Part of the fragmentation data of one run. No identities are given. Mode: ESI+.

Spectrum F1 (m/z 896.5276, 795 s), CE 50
    (893.9875,100%)
    (423.8423,69%)
    (529.3294,63%)
    (620.3058,55%)
    (438.3226,54%)
    (529.2338,54%)
    (426.2256,54%)
    (642.3725,53%)
    (560.5191,52%)
    (584.1570,51%)

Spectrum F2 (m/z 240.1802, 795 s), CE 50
    (50.9512,100%)
    (149.5835,97%)
    (225.7920,90%)
    (181.5232,89%)
    (75.4678,87%)
    (82.6461,76%)
    (55.0256,75%)

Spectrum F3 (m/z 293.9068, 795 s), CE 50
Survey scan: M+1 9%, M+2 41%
    (270.8912,100%)
    (238.7342,50%)
    (195.1902,49%)
    (164.0321,46%)

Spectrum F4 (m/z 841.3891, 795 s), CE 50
    (767.4353,100%)
    (621.3635,60%)

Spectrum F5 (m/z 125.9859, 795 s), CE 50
    (56.3639,100%)
    (47.6359,99%)
    (73.6430,96%)
    (44.3537,87%)

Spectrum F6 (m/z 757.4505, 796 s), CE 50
    (617.5640,100%)
    (689.6467,89%)
    (690.3818,88%)
    (421.6375,85%)

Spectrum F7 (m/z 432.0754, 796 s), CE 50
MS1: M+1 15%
    (112.0508,100%)
    (81.0336,51%)
    (329.9719,44%)
    (90.9697,44%)
    (64.0351,44%)
    (91.1257,43%)
    (143.0697,41%)
    (395.0253,40%)

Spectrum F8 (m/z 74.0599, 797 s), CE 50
    (46.0650,100%)
    (74.0599,5%)

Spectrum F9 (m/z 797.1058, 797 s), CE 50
    (581.5374,100%)

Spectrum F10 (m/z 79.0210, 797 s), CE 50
    (79.0212,100%)
    (63.9979,29%)

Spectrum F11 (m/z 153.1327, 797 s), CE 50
    (89.0974,100%)
    (136.1064,16%)
    (121.4808,11%)
    (72.9870,11%)
    (111.7616,10%)
    (43.4425,10%)
    (127.4100,9%)
    (91.6357,9%)
    (44.3338,8%)

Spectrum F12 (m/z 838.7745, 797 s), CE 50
    (110.0717,100%)
    (645.4603,96%)
    (305.2731,86%)
    (222.2184,80%)
    (163.9235,78%)
    (94.8753,78%)
    (398.9080,73%)

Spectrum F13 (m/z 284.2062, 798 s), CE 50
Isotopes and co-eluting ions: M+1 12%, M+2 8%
    (216.8715,100%)
    (80.2947,94%)
    (116.1542,91%)
    (78.6037,81%)

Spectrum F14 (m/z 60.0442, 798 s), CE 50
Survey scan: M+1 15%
    (60.0443,100%)
    (43.0178,34%)
    (42.0337,3%)

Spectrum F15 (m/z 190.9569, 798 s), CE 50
    (60.9948,100%)
    (108.9037,99%)
    (143.6135,81%)
    (88.6067,75%)

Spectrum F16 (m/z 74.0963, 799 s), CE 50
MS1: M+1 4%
    (74.0964,100%)
    (46.0651,10%)

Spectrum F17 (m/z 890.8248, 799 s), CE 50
    (654.3563,100%)
    (767.4494,81%)
    (535.8111,72%)
    (695.7524,71%)

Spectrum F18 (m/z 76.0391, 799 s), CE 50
    (76.0394,100%)
    (64.6423,39%)

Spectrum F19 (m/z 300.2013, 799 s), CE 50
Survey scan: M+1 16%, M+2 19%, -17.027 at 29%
    (103.9834,100%)
    (89.0601,99%)
    (79.8967,88%)
    (53.3509,85%)
    (91.5061,83%)
    (52.4924,79%)

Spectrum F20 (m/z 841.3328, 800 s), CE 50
    (835.9583,100%)
    (622.1335,61%)
    (477.2145,60%)

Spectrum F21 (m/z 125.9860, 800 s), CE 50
    (108.0450,100%)
    (84.9594,92%)
    (75.0050,75%)
    (95.9415,70%)

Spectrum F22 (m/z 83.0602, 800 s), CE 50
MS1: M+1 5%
    (42.0338,100%)
    (83.0602,29%)

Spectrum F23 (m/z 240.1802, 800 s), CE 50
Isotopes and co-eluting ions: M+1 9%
    (145.2834,100%)
    (151.4501,95%)
    (198.8371,88%)
    (83.8235,83%)
    (79.0554,83%)
    (116.4327,82%)

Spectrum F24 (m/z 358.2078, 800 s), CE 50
    (70.0652,100%)
    (119.0108,69%)
    (120.9665,64%)
    (221.0011,36%)
    (146.1612,33%)

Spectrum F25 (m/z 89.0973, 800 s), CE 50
    (89.0975,100%)
    (59.0596,12%)
    (60.7604,7%)
    (70.5930,6%)

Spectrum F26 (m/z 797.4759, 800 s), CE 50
    (756.5245,100%)
    (745.5164,90%)
    (747.3504,90%)
    (779.2335,89%)
    (487.7774,88%)
    (515.0780,86%)
    (632.4774,85%)
    (759.8972,85%)
    (557.5244,78%)
    (531.3030,76%)

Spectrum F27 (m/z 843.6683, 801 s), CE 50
    (796.4227,100%)
    (763.8369,99%)
    (801.0683,79%)

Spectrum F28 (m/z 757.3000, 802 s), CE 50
    (486.6495,100%)
    (458.8655,92%)
    (422.1052,89%)
    (513.7285,87%)

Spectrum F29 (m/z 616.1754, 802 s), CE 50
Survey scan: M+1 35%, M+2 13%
    (616.1727,100%)
    (557.1586,95%)
    (498.1503,88%)
    (497.1410,63%)
    (483.1252,25%)
    (104.9806,15%)
    (160.1262,14%)
    (499.0958,13%)

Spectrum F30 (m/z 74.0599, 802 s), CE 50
    (46.0650,100%)
    (74.0600,6%)

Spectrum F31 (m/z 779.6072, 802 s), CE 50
    (137.9108,100%)
    (180.1988,99%)
    (136.0688,91%)
    (84.0804,84%)
    (126.8609,83%)
    (390.1317,81%)

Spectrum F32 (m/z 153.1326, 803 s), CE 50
    (89.0974,100%)
    (136.1061,19%)
    (153.1337,2%)

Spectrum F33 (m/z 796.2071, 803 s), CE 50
    (110.0716,100%)
    (484.4515,84%)
    (386.1489,81%)
    (84.0805,76%)

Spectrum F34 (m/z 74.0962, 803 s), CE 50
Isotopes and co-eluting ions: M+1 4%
    (74.0963,100%)
    (46.0650,11%)

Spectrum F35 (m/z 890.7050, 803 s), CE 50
    (654.3608,100%)
    (767.4409,63%)
    (786.4633,46%)
    (749.4419,43%)
    (808.7043,43%)
    (851.4908,41%)

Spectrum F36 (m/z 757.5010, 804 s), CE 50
    (710.4919,100%)
    (416.0334,99%)

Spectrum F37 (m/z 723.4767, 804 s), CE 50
    (583.2107,100%)
    (282.8061,98%)
    (464.7716,95%)
    (209.9050,92%)
    (137.9099,91%)
    (658.2366,90%)
    (682.7128,89%)
    (145.8418,89%)
    (185.9297,87%)
    (483.0985,87%)

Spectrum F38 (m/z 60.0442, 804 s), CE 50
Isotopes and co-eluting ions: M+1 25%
    (60.0443,100%)
    (43.0178,37%)
    (42.0338,2%)
    (53.9648,1%)

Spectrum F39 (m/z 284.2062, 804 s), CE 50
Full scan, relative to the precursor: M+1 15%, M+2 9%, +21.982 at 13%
    (142.2951,100%)
    (99.9617,78%)
    (57.8950,78%)
    (50.0903,76%)
    (131.0905,75%)

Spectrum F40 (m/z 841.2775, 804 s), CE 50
    (654.3581,100%)
    (767.4380,79%)
    (574.5176,43%)
    (836.4319,39%)

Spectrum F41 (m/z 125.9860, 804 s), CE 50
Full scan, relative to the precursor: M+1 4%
    (108.0449,100%)
    (84.9599,35%)
    (62.3952,35%)
    (122.8826,31%)
    (92.7433,31%)

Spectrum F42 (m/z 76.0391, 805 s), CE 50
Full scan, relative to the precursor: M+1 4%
    (49.9822,100%)
    (51.8326,98%)
    (64.2178,94%)
    (47.0681,92%)
    (58.0653,90%)
    (47.8426,88%)
    (49.6942,88%)
    (42.1840,88%)
    (69.3346,87%)
    (42.9538,87%)

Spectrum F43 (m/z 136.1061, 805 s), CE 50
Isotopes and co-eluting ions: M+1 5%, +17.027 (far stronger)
    (89.0974,100%)
    (136.1060,35%)
    (119.0353,4%)
    (71.0968,3%)

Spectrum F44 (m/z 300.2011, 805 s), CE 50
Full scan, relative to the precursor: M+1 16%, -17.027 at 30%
    (232.0546,100%)
    (56.4552,98%)
    (89.0596,93%)

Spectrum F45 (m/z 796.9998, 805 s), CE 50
    (408.5472,100%)

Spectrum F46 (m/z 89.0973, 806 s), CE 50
    (89.0974,100%)
    (72.0810,10%)
    (69.0955,7%)
    (41.9615,7%)
    (61.0014,7%)

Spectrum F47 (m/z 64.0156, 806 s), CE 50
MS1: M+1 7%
    (45.2769,100%)
    (41.6589,95%)
    (41.2048,92%)

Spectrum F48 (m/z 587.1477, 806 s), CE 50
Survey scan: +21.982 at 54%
    (395.0684,100%)
    (120.6146,91%)
    (284.1099,79%)
    (64.1695,74%)
    (65.2777,72%)

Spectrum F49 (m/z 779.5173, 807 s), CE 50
    (1613.2083,100%)
    (953.8026,88%)

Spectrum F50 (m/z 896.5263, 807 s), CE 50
    (434.0326,100%)

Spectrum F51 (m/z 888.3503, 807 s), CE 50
    (110.0717,100%)
    (535.8062,96%)

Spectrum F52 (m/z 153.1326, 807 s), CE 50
    (89.0974,100%)
    (136.1063,21%)
    (153.1332,4%)
    (72.0710,2%)
    (59.0596,2%)

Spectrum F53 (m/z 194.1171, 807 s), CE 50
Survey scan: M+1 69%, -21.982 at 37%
    (135.0441,100%)
    (194.1175,51%)
    (107.0490,36%)
    (58.0650,35%)

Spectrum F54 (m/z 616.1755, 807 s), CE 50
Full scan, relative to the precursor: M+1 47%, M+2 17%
    (616.1746,100%)
    (498.1536,73%)
    (557.1619,68%)
    (497.1430,42%)
    (530.5118,14%)
    (211.2582,12%)
    (109.0344,12%)

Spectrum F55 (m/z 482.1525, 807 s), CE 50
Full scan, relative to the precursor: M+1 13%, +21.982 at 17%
    (112.4982,100%)
    (60.0350,87%)
    (197.4544,80%)
    (70.6373,75%)
    (63.2963,74%)

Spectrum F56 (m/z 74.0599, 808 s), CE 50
    (46.0650,100%)
    (74.0600,5%)

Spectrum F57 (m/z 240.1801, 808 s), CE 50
    (62.0587,100%)
    (67.5515,97%)
    (98.3241,97%)
    (61.4171,92%)
    (65.9333,90%)
    (51.5778,84%)
    (51.3148,82%)

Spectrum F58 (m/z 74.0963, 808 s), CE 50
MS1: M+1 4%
    (74.0963,100%)
    (46.0650,11%)

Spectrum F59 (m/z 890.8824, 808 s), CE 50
    (767.4418,100%)
    (654.3586,81%)
    (866.4993,66%)
    (655.3604,46%)
    (410.1469,32%)

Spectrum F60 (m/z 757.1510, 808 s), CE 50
    (538.4061,100%)
    (725.2122,99%)
    (586.6692,93%)
    (405.9698,93%)
    (694.6207,92%)
    (452.8969,90%)
    (454.4357,89%)
    (689.2540,88%)
    (680.9459,84%)
    (497.6684,83%)

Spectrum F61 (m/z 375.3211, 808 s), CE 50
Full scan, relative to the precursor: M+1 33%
    (198.7028,100%)
    (318.6300,100%)
    (150.2091,98%)
    (91.7185,96%)
    (80.7182,93%)
    (245.8308,86%)
    (94.6407,84%)
    (53.1918,73%)

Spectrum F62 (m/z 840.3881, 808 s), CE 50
    (110.0710,100%)
    (93.0442,25%)
    (450.2917,19%)
    (120.0810,17%)

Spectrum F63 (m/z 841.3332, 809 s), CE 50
    (767.4398,100%)
    (654.3618,71%)
    (553.3032,59%)
    (737.4226,54%)
    (699.8806,44%)
    (706.4012,40%)

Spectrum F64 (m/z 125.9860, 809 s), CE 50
    (108.0444,100%)
    (44.0693,65%)
    (71.9929,61%)

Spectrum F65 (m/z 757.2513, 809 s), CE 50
    (581.0847,100%)

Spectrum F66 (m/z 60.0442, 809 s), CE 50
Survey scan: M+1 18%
    (60.0443,100%)
    (43.0178,41%)
    (42.0337,2%)

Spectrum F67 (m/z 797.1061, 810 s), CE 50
    (5034.3594,100%)
    (952.5208,88%)
    (2197.3096,83%)

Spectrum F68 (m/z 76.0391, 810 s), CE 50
    (76.0395,100%)
    (71.3115,84%)

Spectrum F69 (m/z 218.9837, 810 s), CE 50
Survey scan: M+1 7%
    (93.0336,100%)
    (65.0387,99%)
    (121.0287,92%)
    (136.9313,67%)

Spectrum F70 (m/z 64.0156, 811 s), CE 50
    (60.5829,100%)
    (55.8830,87%)
    (41.7887,84%)
    (56.4355,84%)

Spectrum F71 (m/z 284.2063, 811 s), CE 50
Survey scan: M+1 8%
    (228.4371,100%)
    (117.3145,95%)
    (90.5710,87%)
    (94.8434,78%)
    (99.8011,74%)
    (142.8257,74%)

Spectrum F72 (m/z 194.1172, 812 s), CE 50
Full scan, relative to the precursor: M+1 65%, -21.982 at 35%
    (135.0439,100%)
    (194.1175,55%)
    (58.0650,41%)
    (107.0494,25%)
    (165.2161,6%)

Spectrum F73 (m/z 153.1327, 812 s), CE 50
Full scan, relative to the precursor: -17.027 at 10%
    (89.0976,100%)
    (136.1059,32%)
    (87.6619,18%)
    (65.1342,17%)
    (44.8240,16%)

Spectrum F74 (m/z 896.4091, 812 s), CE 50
    (4241.7949,100%)
    (2520.2410,73%)

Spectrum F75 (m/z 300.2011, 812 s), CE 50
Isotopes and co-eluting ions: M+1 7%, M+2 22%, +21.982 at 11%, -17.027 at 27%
    (188.3048,100%)
    (60.6486,95%)
    (145.5712,94%)
    (220.2344,94%)
    (75.2049,87%)

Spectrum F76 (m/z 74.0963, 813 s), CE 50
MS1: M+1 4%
    (74.0964,100%)
    (46.0651,10%)

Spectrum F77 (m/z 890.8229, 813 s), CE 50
    (654.3559,100%)
    (866.5002,94%)
    (768.4457,87%)
    (767.4434,83%)

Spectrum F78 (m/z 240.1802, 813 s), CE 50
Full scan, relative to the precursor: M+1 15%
    (94.7249,100%)
    (186.5734,96%)
    (74.6004,94%)
    (51.1505,91%)

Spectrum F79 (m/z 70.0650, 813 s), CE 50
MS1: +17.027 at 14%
    (70.0650,100%)
    (61.4904,7%)

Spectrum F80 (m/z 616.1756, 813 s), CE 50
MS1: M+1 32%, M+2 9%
    (616.1752,100%)
    (557.1628,81%)
    (498.1478,77%)
    (497.1402,48%)
    (483.1201,20%)
    (328.9158,18%)
    (370.0762,16%)
    (84.0329,16%)

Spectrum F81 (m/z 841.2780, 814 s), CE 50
    (654.3517,100%)
    (839.1140,72%)
    (524.2548,63%)
    (669.3694,62%)
    (595.4916,56%)

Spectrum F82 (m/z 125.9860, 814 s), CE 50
    (84.9595,100%)
    (49.6024,89%)
    (71.2815,88%)
    (65.9801,83%)
    (42.2757,83%)
    (58.1947,79%)
    (96.4830,76%)
    (115.6599,73%)
    (48.5639,69%)

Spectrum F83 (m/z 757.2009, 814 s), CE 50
    (741.7214,100%)

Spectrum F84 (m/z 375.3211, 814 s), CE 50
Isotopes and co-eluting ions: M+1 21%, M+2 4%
    (365.0049,100%)
    (61.9694,92%)
    (147.8162,87%)
    (85.0274,87%)
    (320.9876,87%)

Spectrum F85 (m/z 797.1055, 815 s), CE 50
    (654.3569,100%)
    (767.4515,93%)
    (445.4344,54%)

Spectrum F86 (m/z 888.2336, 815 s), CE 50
    (220.5612,100%)
    (378.9261,99%)
    (456.0089,98%)
    (443.0146,95%)
    (214.4435,85%)
    (314.5312,83%)

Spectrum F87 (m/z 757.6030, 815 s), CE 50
    (647.5872,100%)
    (540.1309,93%)

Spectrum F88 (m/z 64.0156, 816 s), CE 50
    (62.0329,100%)
    (60.5234,83%)
    (41.3347,83%)

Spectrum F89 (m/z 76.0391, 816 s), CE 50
    (76.0393,100%)
    (45.8330,91%)
    (59.1292,70%)
    (51.6075,69%)
    (68.0643,68%)
    (62.7105,67%)
    (46.1422,67%)
    (50.7803,63%)
    (68.2502,61%)

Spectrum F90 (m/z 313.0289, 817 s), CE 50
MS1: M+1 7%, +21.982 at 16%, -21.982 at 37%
    (126.9442,100%)
    (313.0256,96%)
    (94.1045,92%)
    (87.9492,86%)
    (214.0719,75%)

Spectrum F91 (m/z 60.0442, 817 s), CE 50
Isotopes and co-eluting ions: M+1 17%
    (60.0443,100%)
    (43.0178,37%)
    (42.0337,2%)

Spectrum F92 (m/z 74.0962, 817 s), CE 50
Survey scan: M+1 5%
    (74.0963,100%)
    (46.0650,11%)

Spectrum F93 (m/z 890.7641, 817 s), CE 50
    (654.3613,100%)
    (767.4401,66%)
    (888.4183,55%)
    (772.4220,50%)
    (461.8965,45%)
    (800.4168,44%)
    (553.3051,44%)

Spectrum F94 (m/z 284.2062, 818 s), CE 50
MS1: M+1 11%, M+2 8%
    (50.9774,100%)
    (181.1054,91%)
    (79.1402,91%)
    (93.4629,90%)

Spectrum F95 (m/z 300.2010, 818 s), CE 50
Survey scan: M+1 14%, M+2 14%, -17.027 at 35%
    (163.1566,100%)
    (208.8861,99%)
    (126.0837,98%)
    (135.0045,89%)

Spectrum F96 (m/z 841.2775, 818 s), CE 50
    (767.4415,100%)
    (654.3620,76%)
    (831.1290,52%)
    (768.4364,51%)
    (841.2677,50%)
    (772.4269,41%)
    (729.3960,40%)
    (541.2786,34%)

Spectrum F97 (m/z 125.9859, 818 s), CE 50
    (120.9246,100%)
    (84.9594,95%)
    (108.0446,88%)

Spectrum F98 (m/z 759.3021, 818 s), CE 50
    (110.0714,100%)
    (86.0964,66%)
    (84.0804,60%)
    (120.0818,33%)
    (93.0447,29%)
    (125.0490,29%)

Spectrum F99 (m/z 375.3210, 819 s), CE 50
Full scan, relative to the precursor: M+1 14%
    (223.3979,100%)
    (58.5067,93%)
    (50.7750,92%)
    (58.5758,87%)
    (193.4894,87%)
    (65.8896,83%)

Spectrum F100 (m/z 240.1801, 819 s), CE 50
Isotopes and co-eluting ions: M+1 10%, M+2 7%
    (228.4217,100%)
    (59.2633,81%)
    (50.6566,67%)
    (65.3826,67%)
    (72.1061,66%)
    (192.9866,64%)

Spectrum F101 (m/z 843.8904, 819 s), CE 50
    (678.3206,100%)
    (793.5933,92%)
    (406.1570,91%)
    (740.6348,90%)
    (563.2634,85%)
    (685.5566,84%)
    (523.0956,83%)
    (588.6921,83%)
    (759.8927,83%)
    (659.3951,79%)

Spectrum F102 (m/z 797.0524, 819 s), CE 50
    (767.4470,100%)
    (553.2961,92%)
    (519.2598,89%)
    (467.1904,80%)
    (654.3675,78%)
    (693.8831,69%)
    (706.3820,69%)
    (459.2294,64%)

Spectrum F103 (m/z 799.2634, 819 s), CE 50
    (655.4926,100%)

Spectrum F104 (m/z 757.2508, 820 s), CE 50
    (1578.3383,100%)
    (1148.8539,92%)

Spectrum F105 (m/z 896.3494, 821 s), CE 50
    (499.8057,100%)
    (428.5272,94%)

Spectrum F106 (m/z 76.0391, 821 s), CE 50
    (76.0392,100%)
    (60.0545,51%)
    (65.3815,45%)

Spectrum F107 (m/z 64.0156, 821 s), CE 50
    (60.5729,100%)
    (60.6862,94%)
    (49.5493,93%)
    (43.9695,92%)
    (49.2056,92%)
    (45.0355,89%)
    (54.6307,88%)
    (41.3444,88%)
    (60.7829,88%)
    (45.6835,87%)

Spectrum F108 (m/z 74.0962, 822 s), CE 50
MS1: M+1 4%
    (74.0964,100%)
    (46.0651,11%)

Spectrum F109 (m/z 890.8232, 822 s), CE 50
    (767.4387,100%)
    (654.3580,91%)
    (750.4166,58%)
    (821.4890,53%)
    (665.5567,52%)
    (412.2221,47%)

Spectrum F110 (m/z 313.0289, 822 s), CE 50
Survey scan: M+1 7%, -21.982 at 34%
    (94.7137,100%)
    (148.2573,84%)
    (51.4618,82%)
    (293.2860,81%)
    (157.0460,77%)
    (91.4269,74%)
    (147.1954,73%)
    (199.6713,71%)
    (101.7969,66%)

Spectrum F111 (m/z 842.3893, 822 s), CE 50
    (3661.8806,100%)
    (1367.6245,77%)

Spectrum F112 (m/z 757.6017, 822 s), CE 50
    (739.9025,100%)

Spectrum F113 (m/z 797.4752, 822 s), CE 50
    (767.4483,100%)

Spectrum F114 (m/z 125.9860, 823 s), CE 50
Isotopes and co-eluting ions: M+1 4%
    (108.0443,100%)
    (71.5340,86%)
    (59.5132,78%)
    (43.3904,77%)

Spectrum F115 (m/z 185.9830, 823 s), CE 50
    (100.9671,100%)

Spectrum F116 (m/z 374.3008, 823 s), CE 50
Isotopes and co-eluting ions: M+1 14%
    (164.3207,100%)
    (298.4383,95%)
    (89.8285,90%)
    (52.7917,89%)
    (214.2437,89%)
    (197.9757,88%)

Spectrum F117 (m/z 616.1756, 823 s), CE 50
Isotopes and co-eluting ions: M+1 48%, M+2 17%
    (557.1620,100%)
    (616.1773,90%)
    (498.1500,82%)
    (497.1450,64%)

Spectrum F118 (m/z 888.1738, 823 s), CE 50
    (252.1945,100%)
    (207.1891,100%)
    (297.9472,96%)
    (96.8868,85%)

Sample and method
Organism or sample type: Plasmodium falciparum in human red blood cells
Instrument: Thermo Orbitrap Exploris 240
Strain: PfD7-GFP
Material: red blood cells
Health: infected
Treatment: vehicle (DMSO)
Time: 12 h
Sample: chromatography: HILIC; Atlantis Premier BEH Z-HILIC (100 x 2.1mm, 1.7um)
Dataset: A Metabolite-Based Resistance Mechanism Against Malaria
